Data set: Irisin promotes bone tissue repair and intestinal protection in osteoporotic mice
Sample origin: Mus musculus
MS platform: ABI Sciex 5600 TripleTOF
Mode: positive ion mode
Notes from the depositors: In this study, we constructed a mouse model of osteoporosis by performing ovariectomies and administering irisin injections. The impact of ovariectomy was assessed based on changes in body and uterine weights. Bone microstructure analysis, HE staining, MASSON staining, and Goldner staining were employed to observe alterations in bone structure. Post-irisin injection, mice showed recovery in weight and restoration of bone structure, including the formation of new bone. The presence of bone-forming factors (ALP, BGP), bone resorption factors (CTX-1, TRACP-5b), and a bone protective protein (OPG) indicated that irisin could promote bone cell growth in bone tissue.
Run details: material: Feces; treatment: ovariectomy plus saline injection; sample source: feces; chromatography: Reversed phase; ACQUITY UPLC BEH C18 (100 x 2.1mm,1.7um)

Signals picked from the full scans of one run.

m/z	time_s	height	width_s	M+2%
292.191	188	1.5e6	5	-
231.138	188	1.5e6	6	-
330.264	188	1.4e6	13	-
145.101	188	1.3e6	7	-
286.201	188	1.2e6	4	-
270.134	188	1.1e6	19	-
371.128	188	1.1e6	7	-
285.170	189	6.2e6	5	-
182.081	189	4.9e6	11	-
163.112	189	4.3e6	6	-
303.181	189	4.0e6	4	-
239.164	189	3.9e6	6	-
205.159	189	3.4e6	5	-
430.244	189	3.4e6	4	-
175.148	189	3.2e6	4	-
164.071	189	2.8e6	14	-
187.148	189	2.2e6	4	-
97.065	189	1.8e6	17	-
283.154	189	1.3e6	6	-
113.096	189	1.3e6	9	-
325.163	189	1.1e6	4	-
131.086	189	9.8e5	9	-
307.166	189	3.7e6	9	-
222.076	189	3.0e6	5	-
413.302	189	2.5e6	9	-
246.080	189	1.1e6	6	-
289.155	190	2.7e6	8	-
320.172	190	1.7e6	4	-
270.170	190	1.3e6	6	-
301.144	190	9.5e5	4	-
208.097	191	6.4e6	6	-
411.286	191	2.3e6	35	-
374.145	191	2.2e6	8	-
214.144	191	1.9e6	9	-
309.181	191	1.4e6	17	-
224.078	191	1.0e6	5	-
331.118	191	9.3e5	5	-
214.108	191	7.9e6	6	-
465.267	191	1.6e6	9	-
153.055	191	1.6e6	9	-
319.166	191	1.3e6	12	-
377.146	191	1.0e6	4	-
168.102	192	6.4e6	6	-
443.286	192	1.1e6	9	-
460.312	192	8.9e5	9	-
245.102	193	9.2e6	5	-
437.171	193	3.2e6	4	-
120.045	193	1.4e6	6	-
557.344	193	1.3e6	12	-
417.333	193	1.0e6	9	-
227.092	193	9.3e5	7	-
258.134	194	1.6e6	12	-
305.117	194	1.4e6	9	-
292.118	194	1.3e6	6	-
264.160	194	9.3e5	6	-
365.254	194	3.6e6	7	-
232.097	194	2.7e6	7	-
220.101	194	2.7e6	5	-
273.124	194	2.1e6	7	-
176.071	194	1.7e6	6	-
225.123	194	1.6e6	11	-
150.058	194	1.2e6	12	-
347.243	194	9.6e5	8	-
303.171	195	3.2e6	15	-
210.113	195	2.9e6	26	-
279.207	195	1.9e6	5	-
273.170	195	1.8e6	6	-
255.159	195	1.7e6	9	-
237.149	195	1.7e6	12	-
487.349	195	1.2e6	6	-
487.312	195	1.0e6	8	-
183.065	195	9.7e5	7	-
237.196	196	2.2e6	5	-
311.092	196	2.1e6	4	-
349.249	196	1.9e6	6	-
509.294	196	1.8e6	9	-
393.275	196	1.8e6	23	-
278.212	196	1.6e6	10	-
504.338	196	1.2e6	10	-
289.165	196	7.9e6	5	-
286.238	196	4.9e6	4	-
466.292	196	2.1e6	19	-
311.147	196	1.4e6	5	-
142.123	196	1.2e6	11	-
253.144	197	2.6e6	7	-
273.160	197	1.8e6	9	-
156.077	197	1.6e6	6	-
271.154	197	1.5e6	7	-
385.143	197	1.5e6	7	-
110.072	197	1.2e6	4	-
207.186	198	3.8e6	7	-
215.128	198	2.5e6	5	-
184.097	198	2.0e6	9	-
202.108	198	1.6e6	7	-
151.112	198	1.4e6	17	-
392.255	198	9.8e5	9	-
475.338	198	9.3e5	9	-
365.196	199	2.6e6	6	-
316.139	199	2.2e6	15	-
537.390	199	1.3e6	10	-
133.065	199	9.8e5	12	-
531.338	199	9.6e5	7	-
560.370	199	8.9e5	7	-
281.118	199	7.1e6	4	-
299.128	199	3.3e6	4	-
377.280	199	1.9e6	10	-
553.320	199	1.8e6	9	-
548.364	199	1.5e6	7	-
409.306	199	1.3e6	9	-
205.086	199	1.2e6	11	-
334.165	199	1.1e6	4	-
241.144	200	1.5e6	7	-
244.191	201	2.5e6	7	-
201.112	201	2.2e6	10	-
241.170	201	1.9e6	7	-
241.105	201	1.4e6	9	-
204.066	201	9.1e5	7	-
188.128	202	8.5e6	10	-
484.302	202	3.2e6	13	-
489.307	202	2.3e6	5	-
170.118	202	1.3e6	17	-
241.130	202	1.2e6	4	-
397.307	202	3.4e6	10	-
321.145	202	1.5e6	15	-
592.391	202	1.5e6	8	-
192.175	202	1.4e6	6	-
305.149	202	1.3e6	7	-
392.291	202	1.2e6	4	-
613.320	202	1.1e6	7	-
290.212	202	1.0e6	9	-
110.522	202	1.0e6	39	-
311.197	202	9.9e5	5	-
597.346	203	1.7e6	8	-
303.134	203	1.5e6	9	-
345.227	203	1.4e6	16	-
217.107	204	2.0e6	7	-
335.186	204	1.8e6	5	-
140.107	204	1.1e6	10	-
194.081	204	1.1e6	14	-
364.259	204	1.0e6	4	-
219.138	205	3.0e6	5	-
235.133	205	1.1e6	15	-
247.154	205	3.8e6	5	-
337.176	205	3.8e6	5	-
193.122	205	3.1e6	7	-
174.185	205	3.1e6	4	-
339.192	205	2.6e6	6	-
165.127	205	2.0e6	5	-
331.118	205	1.7e6	7	-
226.107	205	1.6e6	15	-
198.113	205	1.6e6	11	-
317.211	205	1.5e6	6	-
309.166	205	1.2e6	5	-
269.136	205	1.1e6	4	-
262.661	205	9.0e5	7	-
527.333	205	9.0e5	6	-
295.097	206	9.8e6	5	-
348.145	206	5.0e6	6	-
205.549	206	3.5e6	7	-
359.197	206	3.3e6	5	-
334.238	206	1.7e6	9	-
636.417	206	1.7e6	8	-
641.371	206	1.6e6	6	-
305.186	206	1.5e6	12	-
353.100	206	1.1e6	4	-
385.037	206	1.1e6	6	-
247.133	206	1.1e6	14	-
657.345	206	1.1e6	6	-
262.108	206	9.0e5	9	-
130.086	207	6.7e6	5	-
153.091	207	1.0e6	30	-
171.102	207	4.8e6	6	-
125.096	207	3.2e6	10	-
189.112	207	2.0e6	6	-
284.058	207	1.7e6	5	-
155.060	207	1.4e6	5	-
397.179	207	1.2e6	5	-
279.087	207	1.1e6	6	-
363.192	207	9.7e5	9	-
262.238	208	8.1e6	4	-
239.164	208	2.0e6	13	-
270.185	208	1.2e6	4	-
332.212	208	1.1e6	5	-
271.060	208	1.0e6	5	-
300.181	208	9.1e5	8	-
197.117	209	1.8e6	21	-
408.311	209	1.5e6	4	-
184.133	209	1.4e6	17	-
685.398	209	1.3e6	7	-
307.165	209	1.2e6	5	-
680.443	209	1.2e6	8	-
276.144	209	9.6e5	6	-
356.107	210	1.8e6	4	-
330.264	210	1.6e6	8	-
233.154	210	1.6e6	18	-
486.223	210	1.4e6	5	-
245.138	210	1.0e6	6	-
349.259	211	5.3e6	16	-
331.248	211	3.2e6	9	-
163.133	211	3.0e6	16	-
